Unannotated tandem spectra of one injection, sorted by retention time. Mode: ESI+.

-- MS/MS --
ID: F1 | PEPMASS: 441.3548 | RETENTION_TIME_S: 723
m/z	int %
441.3541	100
438.5030	13
439.5048	5

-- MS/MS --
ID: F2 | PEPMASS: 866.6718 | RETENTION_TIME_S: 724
m/z	int %
593.2766	100
866.6705	58
592.2684	44
533.2545	39
594.2787	17
534.2571	6
864.5179	2

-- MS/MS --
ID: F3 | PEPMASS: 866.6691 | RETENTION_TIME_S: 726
m/z	int %
593.2758	100
533.2552	41
592.2691	40
866.6700	37
594.2806	19
534.2591	8

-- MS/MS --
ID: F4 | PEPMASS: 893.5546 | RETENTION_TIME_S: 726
m/z	int %
539.2425	100
540.2451	43
893.5557	38
615.2580	29
616.2609	14
541.2494	4
583.2310	4
614.2451	3
617.2609	2

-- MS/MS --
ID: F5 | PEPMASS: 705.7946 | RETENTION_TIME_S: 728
m/z	int %
705.8008	100
690.4643	8
423.2634	7
394.2419	6
650.4051	5
690.7759	5
452.2858	5
481.3113	5

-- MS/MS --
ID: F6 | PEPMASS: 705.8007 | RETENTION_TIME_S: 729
m/z	int %
705.8024	100
690.4697	6
703.6033	6
702.5971	5
611.4738	5
591.3627	5
641.5108	5
690.1151	5

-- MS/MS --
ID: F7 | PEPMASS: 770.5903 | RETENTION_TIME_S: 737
m/z	int %
702.6027	100
703.6053	43
704.6096	10
724.5814	4
702.4688	2

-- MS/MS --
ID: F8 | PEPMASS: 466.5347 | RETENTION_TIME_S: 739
m/z	int %
466.5365	100

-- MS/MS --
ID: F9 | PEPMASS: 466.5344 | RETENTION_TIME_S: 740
m/z	int %
466.5353	100

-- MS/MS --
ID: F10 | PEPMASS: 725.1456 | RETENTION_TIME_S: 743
m/z	int %
725.1484	100
685.4281	13
710.1481	6
707.4557	5

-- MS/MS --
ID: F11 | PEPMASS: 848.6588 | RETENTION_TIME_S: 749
m/z	int %
848.6592	100
846.6484	2

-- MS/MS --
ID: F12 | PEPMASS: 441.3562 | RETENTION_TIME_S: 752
m/z	int %
441.3537	100
438.5046	43
439.5065	21
135.0035	6

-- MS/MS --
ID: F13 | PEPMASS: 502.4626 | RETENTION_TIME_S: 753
m/z	int %
106.0653	100
499.3993	59
500.3998	33
107.0681	7

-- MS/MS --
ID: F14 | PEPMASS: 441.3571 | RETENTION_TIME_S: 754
m/z	int %
441.3550	100
438.5054	46
439.5067	25
135.0034	9
371.1646	4

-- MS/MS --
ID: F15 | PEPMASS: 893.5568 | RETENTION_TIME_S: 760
m/z	int %
539.2427	100
893.5529	64
615.2594	49
540.2475	29
616.2599	18
541.2535	7
583.2307	7
617.2733	7
614.2618	5
571.2846	3
555.2441	3
542.2499	3
584.2344	2
890.5705	2

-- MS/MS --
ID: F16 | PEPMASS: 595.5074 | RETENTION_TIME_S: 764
m/z	int %
317.2107	100
318.2122	14
595.5054	14
319.2135	8

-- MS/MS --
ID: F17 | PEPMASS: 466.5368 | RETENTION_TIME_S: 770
m/z	int %
466.5352	100

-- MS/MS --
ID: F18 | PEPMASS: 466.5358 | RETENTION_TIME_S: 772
m/z	int %
466.5359	100

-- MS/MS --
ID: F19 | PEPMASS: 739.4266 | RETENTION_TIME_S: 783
m/z	int %
739.4271	100
459.1855	27
461.2019	24
124.9362	7
737.4123	7
460.1893	6
142.9481	6
462.2094	5
737.4994	3
463.2094	3

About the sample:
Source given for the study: food metagenome
Instrument: maXis
Material: Silver Needles
Method: dilution 5x
Dataset: GFOP - subsets - Qemistree
